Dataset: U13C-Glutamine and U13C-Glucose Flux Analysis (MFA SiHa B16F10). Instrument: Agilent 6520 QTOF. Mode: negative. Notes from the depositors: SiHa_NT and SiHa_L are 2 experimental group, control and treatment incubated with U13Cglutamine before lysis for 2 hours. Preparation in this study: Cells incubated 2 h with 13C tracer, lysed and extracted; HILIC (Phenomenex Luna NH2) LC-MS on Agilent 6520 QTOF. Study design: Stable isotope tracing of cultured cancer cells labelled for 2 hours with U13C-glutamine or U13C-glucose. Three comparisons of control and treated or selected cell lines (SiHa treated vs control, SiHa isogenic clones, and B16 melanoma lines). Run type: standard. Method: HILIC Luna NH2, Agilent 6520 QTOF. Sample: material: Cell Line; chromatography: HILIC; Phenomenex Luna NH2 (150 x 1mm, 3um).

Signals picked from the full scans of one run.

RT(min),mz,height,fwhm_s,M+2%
28.35,194.915,3.0e3,8,-
28.58,398.863,2.6e3,233,-
28.58,333.268,2.5e3,45,-
28.60,367.244,3.2e3,36,-
28.63,553.194,2.2e3,33,-
28.65,409.244,4.5e3,45,-
28.68,331.267,3.1e4,47,-
28.68,391.289,2.8e4,48,-
28.71,600.234,1.1e4,38,16
28.73,392.291,8.1e3,49,-
28.75,635.208,8.7e3,34,60
28.75,534.808,3.7e3,213,-
28.75,194.935,2.2e3,19,-
28.76,397.865,3.2e3,104,-
28.76,285.097,2.9e3,16,-
28.78,599.231,2.4e4,36,-
28.90,659.198,3.3e3,80,-
29.00,396.865,9.2e3,284,-
29.01,414.872,2.4e3,241,-
29.06,475.841,3.4e3,220,-
29.06,288.909,2.9e3,172,-
29.13,267.147,3.0e3,114,-
29.13,247.046,2.2e3,42,-
29.15,210.929,2.1e3,16,-
29.28,194.936,2.3e3,9,-
29.43,473.845,2.3e3,195,-
29.45,474.842,8.3e3,258,-
29.45,395.868,2.5e3,139,-
29.48,456.831,2.9e3,231,-
29.50,476.840,2.5e3,182,-
29.50,194.936,2.2e3,14,-
29.58,390.311,6.3e3,62,-
29.60,285.099,3.0e3,42,-
29.63,389.309,2.2e4,62,-
29.65,329.288,8.4e3,63,-
29.71,330.290,2.2e3,66,-
29.80,285.099,2.9e3,5,-
29.86,397.864,2.8e3,166,-
30.13,417.074,5.6e3,4,-
30.13,435.082,2.9e3,5,-
30.16,794.310,2.4e3,55,-
30.21,793.308,3.3e3,66,-
30.33,285.095,2.5e3,9,-
30.38,289.060,2.3e3,26,-
30.40,395.868,2.4e3,105,-
30.63,289.057,2.1e3,28,-
30.68,208.070,2.4e3,279,-
30.70,271.101,3.2e3,12,-
30.76,266.153,2.2e3,15,-
30.80,233.924,2.1e3,129,-
31.13,285.098,3.2e3,106,-
31.23,247.043,2.2e3,10,-
31.31,288.909,2.3e3,210,-
31.40,233.046,2.3e3,110,-
31.43,289.058,2.1e3,32,-
32.03,289.059,2.3e3,42,-
32.40,247.045,2.6e3,93,-
32.75,417.073,7.2e3,4,-
32.75,435.084,2.9e3,7,-
34.80,249.031,2.1e3,20,-
